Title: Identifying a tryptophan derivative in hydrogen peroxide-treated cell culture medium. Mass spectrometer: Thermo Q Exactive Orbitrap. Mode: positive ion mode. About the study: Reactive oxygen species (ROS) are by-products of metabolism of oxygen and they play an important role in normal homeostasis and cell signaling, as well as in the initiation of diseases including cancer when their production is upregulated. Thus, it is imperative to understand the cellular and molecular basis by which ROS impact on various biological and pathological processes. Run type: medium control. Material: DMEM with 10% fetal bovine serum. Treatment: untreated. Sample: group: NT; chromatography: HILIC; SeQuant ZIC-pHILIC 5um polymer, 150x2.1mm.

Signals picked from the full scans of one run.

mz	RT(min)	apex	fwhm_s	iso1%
583.8093	24.53	2.7e5	28	-
687.8002	24.53	2.7e5	25	-
622.3564	24.53	2.7e5	33	-
916.2940	24.53	2.3e5	24	59
938.2753	24.53	2.2e5	25	-
751.7739	24.53	2.0e5	20	-
591.3563	24.53	2.0e5	29	68
382.8775	24.53	2.0e5	32	-
296.8241	24.53	1.7e5	44	-
359.2390	24.53	1.7e5	39	24
572.8496	24.53	1.6e5	29	-
560.3562	24.53	1.5e5	23	-
865.2842	24.53	1.5e5	27	-
837.7282	24.53	1.5e5	25	-
697.3206	24.53	1.5e5	25	-
526.8305	24.53	1.4e5	29	-
615.8126	24.53	1.2e5	28	-
961.7276	24.53	1.1e5	21	-
461.6185	24.53	8.5e4	40	-
248.9303	24.53	7.9e4	37	-
447.3464	24.53	7.8e4	31	-
279.2491	24.53	7.1e4	38	-
700.7640	24.53	6.6e4	26	-
100.5293	24.53	5.5e4	41	-
88.3562	24.53	4.9e4	42	-
446.6744	24.53	4.6e4	23	-
541.8181	24.56	4.8e5	28	-
804.7558	24.56	4.4e5	28	20
927.2844	24.56	4.2e5	23	57
764.7370	24.56	4.1e5	28	-
539.8452	24.56	3.9e5	28	-
499.8265	24.56	3.6e5	25	-
634.8183	24.56	3.4e5	28	-
969.2751	24.56	3.2e5	25	94
742.7550	24.56	3.2e5	28	-
425.8661	24.56	3.0e5	30	45
550.8364	24.56	3.0e5	32	-
896.2852	24.56	2.9e5	26	-
625.7869	24.56	2.9e5	25	-
728.3199	24.56	2.8e5	23	59
404.8853	24.56	2.6e5	33	-
802.7829	24.56	2.6e5	26	-
917.7649	24.56	2.4e5	26	27
102.9745	24.56	2.4e5	24	-
729.7917	24.56	2.3e5	23	-
812.3027	24.56	2.2e5	26	-
950.7375	24.56	2.2e5	30	-
959.7557	24.56	2.1e5	26	-
475.8723	24.56	2.0e5	40	-
954.6835	24.56	2.0e5	20	-
910.7197	24.56	1.9e5	23	-
625.8002	24.56	1.8e5	28	-
413.8719	24.56	1.7e5	37	-
939.7452	24.56	1.7e5	21	-
128.8470	24.56	1.6e5	27	-
234.7205	24.56	1.6e5	33	-
168.8256	24.56	1.4e5	33	-
855.7639	24.56	1.3e5	30	-
820.8188	24.56	1.3e5	14	-
477.8451	24.56	1.3e5	32	-
941.7179	24.56	1.1e5	23	-
303.5199	24.56	1.1e5	17	-
753.7458	24.56	9.7e4	16	-
899.7290	24.56	9.0e4	20	-
402.7344	24.56	8.9e4	37	-
994.7006	24.56	8.9e4	12	-
866.7297	24.56	8.8e4	30	-
960.2563	24.56	8.7e4	12	-
526.6616	24.56	8.2e4	35	-
353.4231	24.56	7.0e4	42	-
888.7117	24.56	6.9e4	27	-
647.7816	24.56	6.3e4	16	-
548.6291	24.56	4.5e4	26	-
717.3297	24.60	4.4e5	30	133
826.7374	24.60	3.8e5	25	17
655.8309	24.60	3.6e5	26	29
605.7909	24.60	3.4e5	25	-
209.9718	24.60	3.1e5	42	-
664.3476	24.60	2.9e5	31	47
686.3296	24.60	2.9e5	26	55
603.8184	24.60	2.9e5	26	-
104.0085	24.60	2.8e5	35	-
832.3115	24.60	2.7e5	26	-
633.3477	24.60	2.7e5	32	-
645.8096	24.60	2.7e5	30	-
594.7999	24.60	2.6e5	27	-
958.2840	24.60	2.5e5	14	-
644.3383	24.60	2.2e5	26	58
949.2655	24.60	1.8e5	12	-
251.9432	24.60	1.7e5	16	-
771.7821	24.60	1.7e5	25	-
908.7460	24.60	1.7e5	14	-
813.7736	24.60	1.6e5	28	-
572.8049	24.60	1.5e5	20	-
235.1125	24.60	1.4e5	31	-
870.7013	24.60	1.4e5	25	-
495.8816	24.60	1.3e5	33	-
360.8767	24.60	1.2e5	31	-
793.7638	24.60	1.2e5	24	-
750.3017	24.60	1.2e5	21	-
708.3118	24.60	1.0e5	23	-
792.2934	24.60	9.8e4	24	92
904.7732	24.60	9.4e4	39	-
274.6605	24.60	8.9e4	32	-
275.1568	24.60	8.3e4	30	-
628.3092	24.60	8.0e4	21	-
527.0985	24.60	7.5e4	25	-
353.4279	24.60	7.3e4	41	-
553.3107	24.60	7.1e4	24	-
379.9149	24.60	7.0e4	10	-
226.1906	24.60	6.8e4	21	-
101.6471	24.60	6.0e4	34	-
990.7555	24.63	4.2e5	26	18
885.2934	24.63	3.7e5	27	-
382.9032	24.63	3.4e5	38	-
749.8011	24.63	3.2e5	26	-
667.7910	24.63	2.5e5	25	-
509.8485	24.63	2.1e5	26	43
129.0059	24.63	2.1e5	16	-
932.7017	24.63	2.0e5	23	-
886.7640	24.63	2.0e5	30	-
602.3474	24.63	2.0e5	30	-
866.7550	24.63	1.9e5	20	-
297.0090	24.63	1.8e5	30	-
455.8632	24.63	1.7e5	20	-
970.7460	24.63	1.7e5	19	-
740.7826	24.63	1.7e5	23	-
907.2752	24.63	1.6e5	21	92
823.2935	24.63	1.6e5	23	-
980.2659	24.63	1.5e5	27	83
105.9877	24.63	1.4e5	18	-
317.9148	24.63	1.4e5	31	-
678.7688	24.63	1.4e5	29	-
835.7551	24.63	1.3e5	23	-
877.7460	24.63	1.2e5	21	-
381.0330	24.63	1.2e5	28	-
678.7833	24.63	1.0e5	26	-
593.3292	24.63	9.9e4	16	-
815.7462	24.63	9.6e4	32	-
919.7379	24.63	9.5e4	18	-
972.7211	24.63	8.2e4	16	-
403.0269	24.63	7.6e4	27	-
604.3198	24.63	7.0e4	20	-
568.8724	24.63	7.0e4	33	-
115.4033	24.63	7.0e4	28	-
465.0613	24.63	6.9e4	29	-
212.9915	24.63	6.7e4	30	-
381.0097	24.63	6.7e4	23	-
128.9743	24.63	6.2e4	42	-
803.2844	24.63	6.1e4	14	-
529.3556	24.63	5.9e4	23	-
972.7517	24.63	5.5e4	29	-
525.8977	24.63	5.5e4	14	-
447.0158	24.63	5.3e4	24	-
78.0319	24.63	5.2e4	16	-
928.7557	24.66	3.8e5	28	-
571.8490	24.66	3.4e5	35	-
506.8723	24.66	2.7e5	34	-
748.3296	24.66	2.7e5	32	66
706.3388	24.66	2.6e5	32	-
561.8271	24.66	2.4e5	27	-
435.8541	24.66	2.4e5	33	-
466.8540	24.66	1.9e5	32	-
739.3112	24.66	1.4e5	30	-
622.8571	24.66	1.4e5	34	-
185.1142	24.66	1.3e5	20	-
572.8182	24.66	1.1e5	26	-
129.3598	24.66	1.1e5	23	-
834.2838	24.66	1.0e5	30	-
571.3472	24.66	9.6e4	21	-
433.8815	24.66	9.5e4	14	-
624.3291	24.66	8.3e4	28	64
129.3565	24.66	7.1e4	29	-
865.7849	24.66	7.1e4	32	-
527.1035	24.66	7.1e4	34	-
128.5516	24.66	6.8e4	37	-
991.2553	24.66	6.6e4	26	112
921.7097	24.66	6.2e4	21	-
157.0785	24.66	5.8e4	17	-
487.0575	24.66	5.7e4	21	-
638.7953	24.66	5.3e4	30	-
78.2667	24.66	5.2e4	34	-
115.4042	24.66	4.7e4	38	-
623.8273	24.70	4.4e5	30	12
675.3385	24.70	4.4e5	27	-
537.8727	24.70	4.1e5	40	-
759.3206	24.70	4.0e5	30	-
698.7660	24.70	3.4e5	28	-
190.9532	24.70	2.9e5	42	-
497.8539	24.70	2.8e5	30	-
843.8033	24.70	2.6e5	25	-
874.3031	24.70	2.5e5	26	53
129.0068	24.70	2.1e5	30	-
711.7549	24.70	1.5e5	27	-
824.7637	24.70	1.5e5	12	-
531.8304	24.70	1.4e5	32	-
918.2662	24.70	1.2e5	12	-
740.8143	24.70	1.1e5	20	-
876.2750	24.70	9.7e4	25	-
128.9315	24.70	9.2e4	31	-
211.9512	24.70	9.0e4	27	-
128.9335	24.70	8.9e4	33	-
254.9317	24.70	8.4e4	34	-
628.3162	24.70	8.1e4	40	-
846.7460	24.70	7.6e4	14	-
133.8412	24.70	7.1e4	39	-
464.7006	24.70	6.7e4	34	-
421.8689	24.70	6.7e4	20	-
613.8390	24.70	6.7e4	32	-
904.7977	24.70	6.2e4	18	-
69.8121	24.70	5.2e4	37	-
549.0975	24.70	5.0e4	37	-
276.9135	24.73	4.7e5	40	-
381.8765	24.73	3.3e5	37	-
274.8258	24.73	3.2e5	20	-
318.7959	24.73	1.8e5	16	-
393.8629	24.73	1.8e5	41	-
655.3294	24.73	1.5e5	27	-
340.7662	24.73	1.4e5	39	-
580.3653	24.73	1.3e5	30	-
380.7639	24.73	1.1e5	40	-
169.0661	24.73	8.4e4	22	-
637.7946	24.73	7.9e4	35	-
542.3195	24.73	7.8e4	29	-
371.8808	24.73	7.2e4	21	-
795.7368	24.73	6.2e4	24	-
279.2524	24.73	6.2e4	22	-
212.8788	24.73	5.9e4	40	-
486.6686	24.73	5.7e4	18	-
128.9000	24.76	1.9e5	22	-
128.8475	24.76	1.2e5	21	-
538.3740	24.76	9.0e4	12	-
128.5484	24.76	9.0e4	17	-
234.9835	24.80	3.9e5	19	-
274.9935	24.80	2.2e5	18	-
297.0118	24.80	1.2e5	18	-
319.0044	24.80	1.0e5	19	-
666.3206	24.80	8.6e4	31	-
340.9969	24.80	7.6e4	19	-
234.8527	24.83	4.4e5	22	-
168.9061	24.83	4.2e5	14	-
168.9860	24.83	3.6e5	21	-
274.8280	24.83	2.9e5	34	-
580.8662	24.86	7.8e4	40	-
128.9678	24.91	1.3e5	11	-
186.9364	24.91	5.1e4	6	-
381.0360	24.91	5.1e4	12	-
129.0509	24.91	4.8e4	21	-
128.8554	24.91	4.6e4	7	-
334.8639	24.91	4.0e4	21	-
484.8939	24.94	1.1e5	20	-
312.9065	24.94	7.5e4	16	-
125.0823	24.94	5.5e4	19	-
253.9228	24.94	4.4e4	9	-
356.8963	24.94	4.2e4	12	-
398.8713	24.94	4.0e4	12	-
212.0320	24.96	2.7e5	58	-
234.8502	24.96	2.3e5	8	-
213.0977	24.96	9.3e4	10	-
206.9425	24.96	8.1e4	21	-
129.3598	24.96	5.0e4	8	-
292.9072	24.98	1.4e5	20	-
166.9745	24.98	8.6e4	26	-
374.8564	24.98	6.5e4	24	-
111.0555	24.98	3.5e4	12	-
252.0245	25.00	5.6e4	24	-
378.8780	25.00	5.6e4	12	-
226.9038	25.00	5.5e4	19	-
123.0553	25.00	4.2e4	9	-
103.9556	25.00	3.4e4	28	-
129.0330	25.02	2.2e5	8	-
308.8846	25.02	1.0e5	22	-
164.9201	25.02	9.4e4	19	-
358.8789	25.02	8.3e4	19	-
296.0506	25.02	6.2e4	19	-
164.9296	25.02	6.1e4	21	-
142.9384	25.02	5.9e4	22	-
286.9270	25.02	4.6e4	20	-
250.9322	25.02	4.1e4	18	-
256.0580	25.04	1.2e5	20	-
180.9634	25.04	9.8e4	21	-
175.1184	25.04	9.1e4	27	-
203.9549	25.04	8.9e4	19	-
235.0795	25.04	6.3e4	23	-
112.9799	25.04	5.1e4	19	-
310.8761	25.04	5.0e4	27	-
186.9114	25.04	4.4e4	19	-
582.2716	25.06	2.5e5	27	-
268.8923	25.06	1.9e5	20	-
226.9357	25.06	1.3e5	21	-
204.9124	25.06	7.0e4	27	-
252.9149	25.06	6.4e4	19	-
139.0500	25.06	5.5e4	53	-
270.8838	25.06	5.3e4	20	-
124.0871	25.06	3.6e4	42	-
186.9435	25.08	2.3e5	19	16
601.2858	25.08	5.9e4	34	24
202.9209	25.10	2.9e5	21	-
136.9495	25.13	6.9e4	21	-
142.9478	25.13	5.1e4	16	-
600.2822	25.15	2.5e5	49	-
140.9712	25.15	2.4e5	19	-
162.9286	25.15	1.9e5	19	-
263.1452	25.15	5.7e4	40	-
583.2749	25.15	5.6e4	34	-
96.9577	25.17	8.7e4	24	-
175.1186	25.17	8.2e4	17	-
120.9724	25.19	1.8e5	19	-
122.0064	25.19	1.5e5	18	-
137.9836	25.19	1.4e5	17	-
84.9118	25.28	9.3e4	14	-
406.1880	25.28	4.6e4	19	34
141.0507	25.30	2.5e5	18	-
124.0411	25.30	6.0e4	20	-
250.8910	25.33	2.8e5	8	-
290.8832	25.33	1.1e5	8	-
312.8910	25.33	7.4e4	8	-
334.8729	25.33	6.5e4	10	-
396.8733	25.33	4.7e4	8	-
356.8549	25.33	4.4e4	10	-
542.8561	25.33	3.5e4	7	-
184.9196	25.35	4.1e5	10	-
218.8949	25.35	4.6e4	10	-
266.8647	25.37	2.1e5	7	-
306.8571	25.37	6.6e4	8	-
328.8649	25.37	5.4e4	7	-
350.8468	25.37	4.3e4	9	-
202.9175	25.37	4.1e4	9	-
164.0665	25.40	3.0e5	31	-
322.8309	25.40	4.8e4	7	-
366.8207	25.40	3.8e4	7	-
200.8933	25.43	3.7e5	12	-
282.8385	25.43	2.3e5	17	-
344.8387	25.45	6.4e4	21	-
284.8366	25.45	4.5e4	15	-
338.8047	25.45	4.5e4	21	-
202.8912	25.45	4.1e4	15	-
78.9434	25.45	3.4e4	19	-
80.9543	25.47	1.5e5	23	-
122.9456	25.47	8.5e4	20	-
160.8637	25.47	6.7e4	10	-
382.7945	25.47	3.8e4	21	-
606.7519	25.47	3.4e4	18	-
444.7951	25.50	5.0e4	17	-
212.1498	25.52	3.5e4	13	-
260.8567	25.57	3.5e5	23	-
94.9466	25.57	2.7e5	9	-
176.9171	25.57	2.6e5	9	-
198.9221	25.57	1.3e5	36	-
194.8763	25.59	3.0e5	31	-
398.7685	25.59	1.1e5	22	-
622.7256	25.59	9.8e4	22	-
362.8106	25.59	8.1e4	20	-
422.8129	25.59	7.2e4	20	-
372.7509	25.59	6.8e4	18	-
624.7235	25.59	5.3e4	19	-
462.7665	25.59	5.0e4	23	-
360.8125	25.61	2.8e5	20	-
94.9127	25.61	2.6e5	8	-
218.8651	25.61	1.6e5	24	-
460.7688	25.61	1.5e5	22	-
354.7786	25.61	1.1e5	22	-
318.7825	25.61	5.3e4	18	-
678.6530	25.61	4.2e4	17	-
336.8094	25.61	4.0e4	17	-
180.8710	25.64	4.2e5	19	-
476.7427	25.64	3.0e5	18	5
300.8105	25.64	1.9e5	22	-
414.7423	25.64	1.9e5	16	-
538.7431	25.64	1.8e5	18	-
638.6994	25.64	1.7e5	17	-
370.7526	25.64	1.6e5	19	-
238.8747	25.64	1.4e5	20	-
172.9190	25.64	1.2e5	25	-
322.8568	25.64	1.2e5	22	-
640.6974	25.64	9.7e4	16	-
416.7404	25.64	7.8e4	12	-
262.8547	25.64	7.4e4	24	-
288.0057	25.64	7.3e4	36	-
254.8640	25.64	7.2e4	21	-
540.7410	25.64	7.1e4	16	-
178.9159	25.64	6.8e4	17	-
676.6548	25.64	6.6e4	17	-
212.8414	25.64	6.1e4	24	-
332.7877	25.64	5.8e4	27	-
400.7665	25.64	3.9e4	15	-
578.6969	25.64	3.7e4	19	-
838.6107	25.64	3.6e4	14	-
436.7245	25.64	3.5e4	23	-
356.7769	25.64	3.5e4	24	-
236.8370	25.64	3.4e4	16	-
438.7869	25.66	3.5e5	16	5
243.9798	25.66	2.7e5	34	5
79.9902	25.66	1.9e5	20	-
250.8423	25.66	1.5e5	26	-
98.9262	25.66	1.1e5	21	-
140.9173	25.66	9.2e4	19	-
522.7693	25.66	7.8e4	22	-
576.6991	25.66	7.7e4	19	-
178.9170	25.66	6.4e4	22	-
